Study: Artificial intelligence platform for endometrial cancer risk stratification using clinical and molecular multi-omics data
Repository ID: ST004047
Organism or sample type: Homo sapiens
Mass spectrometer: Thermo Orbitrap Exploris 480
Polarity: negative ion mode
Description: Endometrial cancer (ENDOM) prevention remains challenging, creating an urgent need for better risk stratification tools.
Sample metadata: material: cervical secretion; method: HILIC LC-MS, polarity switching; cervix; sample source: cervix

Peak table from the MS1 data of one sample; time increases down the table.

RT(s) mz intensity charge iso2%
307 199.072 1.1e6 - -
307 413.178 9.3e5 1 -
307 402.089 8.2e5 1 -
307 129.103 7.7e5 - -
307 141.103 5.9e5 - -
307 270.146 5.5e5 - -
307 543.204 5.4e5 - -
307 288.156 5.3e5 - -
307 288.081 4.8e5 - -
307 991.957 3.8e5 - -
307 242.065 3.3e5 - -
307 282.005 3.3e5 - -
307 466.204 3.3e5 - -
307 558.215 2.9e5 - -
307 165.023 2.4e5 - -
307 214.156 2.3e5 - -
307 204.101 2.2e5 - -
307 215.104 2.2e5 - -
308 98.097 1.5e6 - -
308 318.167 4.9e5 - -
308 285.107 3.5e5 - -
309 1007.989 2.0e6 1 -
309 993.973 1.6e6 1 -
309 968.924 1.0e6 1 -
309 907.898 8.4e5 - -
309 98.098 3.2e6 - -
309 91.098 2.4e6 - -
309 980.941 2.2e6 1 -
309 244.130 1.7e6 - -
309 1034.004 1.7e6 1 -
309 964.909 1.6e6 1 -
309 1079.025 1.5e6 1 -
309 908.883 1.4e6 - -
309 1048.020 1.3e6 1 -
309 899.799 1.2e6 1 85
309 95.095 1.1e6 - -
309 893.870 7.7e5 - -
309 923.882 6.6e5 - -
309 98.209 6.3e5 - -
309 981.889 6.2e5 - -
309 909.899 6.1e5 - -
309 113.777 6.0e5 - -
309 865.878 5.7e5 - -
309 997.922 4.6e5 - -
309 915.860 4.4e5 - -
309 936.878 4.3e5 - -
309 1065.011 4.1e5 - -
309 973.878 3.9e5 - -
309 951.823 3.9e5 1 -
309 943.853 3.8e5 - -
309 88.004 3.4e5 - -
309 95.317 3.4e5 - -
309 917.850 3.3e5 - -
309 387.188 2.6e5 - -
309 111.436 2.5e5 - -
309 95.207 2.4e5 - -
310 97.767 9.9e5 - -
310 937.808 8.7e5 - -
310 901.876 8.1e5 - -
310 925.897 8.0e5 - -
310 260.023 7.6e5 - -
310 1005.901 7.6e5 - -
310 947.787 7.3e5 - -
310 91.209 4.2e5 - -
310 841.853 3.7e5 - -
310 961.897 3.5e5 - -
310 226.119 2.7e5 - -
310 97.878 2.5e5 - -
311 155.083 4.9e5 - -
311 274.141 4.8e5 - -
311 205.065 2.5e5 - -
311 143.071 2.3e5 - -
311 79.957 2.9e6 - -
311 105.100 2.5e6 3 -
311 98.025 1.8e6 - -
311 1091.884 7.0e5 - -
311 267.146 6.7e5 - -
311 338.109 4.5e5 - -
311 468.136 3.6e5 - -
311 185.022 3.5e5 - -
311 129.056 3.5e5 - -
311 258.098 3.4e5 - -
311 214.128 2.2e5 - -
312 103.040 2.1e6 - -
312 74.025 2.0e6 - -
312 236.225 4.3e5 - -
312 253.217 4.2e5 - -
313 105.211 4.7e5 - -
313 84.045 3.8e5 - -
313 269.212 3.4e5 - -
313 124.012 1.7e6 - -
313 126.012 1.3e6 - -
313 874.094 1.1e6 1 -
313 919.798 9.9e5 1 -
313 999.109 4.6e5 - -
313 1037.962 2.8e5 - -
313 169.051 2.4e5 - -
314 749.081 9.4e5 - -
314 261.028 4.2e5 - -
314 1001.107 2.8e5 - -
314 626.063 2.2e5 - -
315 105.019 3.0e6 1 -
315 187.072 7.0e5 - -
315 308.099 4.7e5 - -
315 104.035 3.9e5 - -
315 308.125 3.9e5 - -
315 308.992 2.2e5 - -
315 227.960 8.4e5 - -
315 245.971 3.0e5 - -
315 199.969 2.2e5 - -
316 499.051 1.4e6 1 23
316 624.066 8.9e5 1 -
316 317.008 3.5e5 - -
316 559.310 3.3e5 - -
316 342.098 3.2e5 - -
316 181.029 2.7e5 - -
316 1021.089 2.5e5 - -
317 125.007 1.6e6 - -
317 125.004 8.1e5 - -
317 223.933 3.8e5 - -
317 251.018 3.8e5 - -
317 876.092 3.8e5 - -
317 279.982 3.6e5 - -
317 751.078 3.5e5 - -
317 334.081 3.2e5 - -
317 106.981 3.2e5 - -
317 80.965 3.0e5 - -
317 750.082 2.7e5 - -
317 134.895 1.8e6 - -
317 81.953 5.9e5 - -
317 136.892 5.7e5 - -
317 896.078 3.8e5 - -
317 646.048 2.5e5 - -
317 135.895 2.3e5 - -
317 181.000 2.3e5 - -
318 226.083 2.5e6 1 -
318 206.049 1.4e6 - -
318 229.083 1.0e6 - -
318 242.034 9.5e5 - -
318 132.030 8.9e5 - -
318 521.033 6.3e5 - -
318 296.100 4.0e5 - -
318 245.096 2.8e5 - -
318 279.992 2.6e5 - -
318 205.922 2.5e5 - -
318 787.036 2.2e5 - -
319 202.036 6.7e5 - -
319 771.062 6.1e5 - -
319 287.052 5.6e5 - -
319 479.119 5.5e5 - -
319 912.861 5.5e5 - -
319 192.034 5.2e5 - -
319 185.057 4.7e5 - -
319 317.125 4.5e5 - -
319 537.007 2.8e5 - -
319 93.035 2.7e5 - -
319 229.048 2.7e5 - -
319 288.975 2.6e5 - -
319 116.067 2.6e5 - -
319 209.104 2.3e5 - -
319 166.018 2.3e5 - -
319 146.025 2.2e5 - -
319 286.978 1.8e6 - -
319 387.108 6.9e5 - -
319 241.051 5.8e5 - -
319 543.016 4.7e5 - -
319 116.077 3.9e5 - -
319 809.019 2.3e5 - -
319 343.995 2.3e5 - -
319 793.044 2.2e5 - -
320 278.981 2.5e6 - -
320 418.001 1.1e6 - -
320 359.193 4.9e5 - -
320 203.067 4.2e5 - -
320 433.974 4.1e5 - -
320 930.872 2.8e5 - -
320 304.071 2.7e5 - -
320 314.172 2.6e5 - -
320 582.968 2.3e5 - -
321 464.108 2.2e6 1 -
321 304.151 1.3e6 1 -
321 564.997 9.0e5 - -
321 375.070 8.2e5 - -
321 163.040 7.8e5 - -
321 580.971 7.5e5 - -
321 217.030 6.5e5 - -
321 617.322 6.1e5 1 -
321 271.093 5.1e5 - -
321 463.195 4.6e5 - -
321 711.994 4.4e5 - -
321 260.125 4.2e5 - -
321 439.018 4.2e5 - -
321 756.972 4.2e5 - -
321 283.068 4.1e5 - -
321 226.120 3.5e5 - -
321 558.989 3.1e5 - -
321 259.013 2.9e5 - -
321 286.060 2.4e5 - -
321 100.040 2.3e5 - -
321 355.162 2.2e5 - -
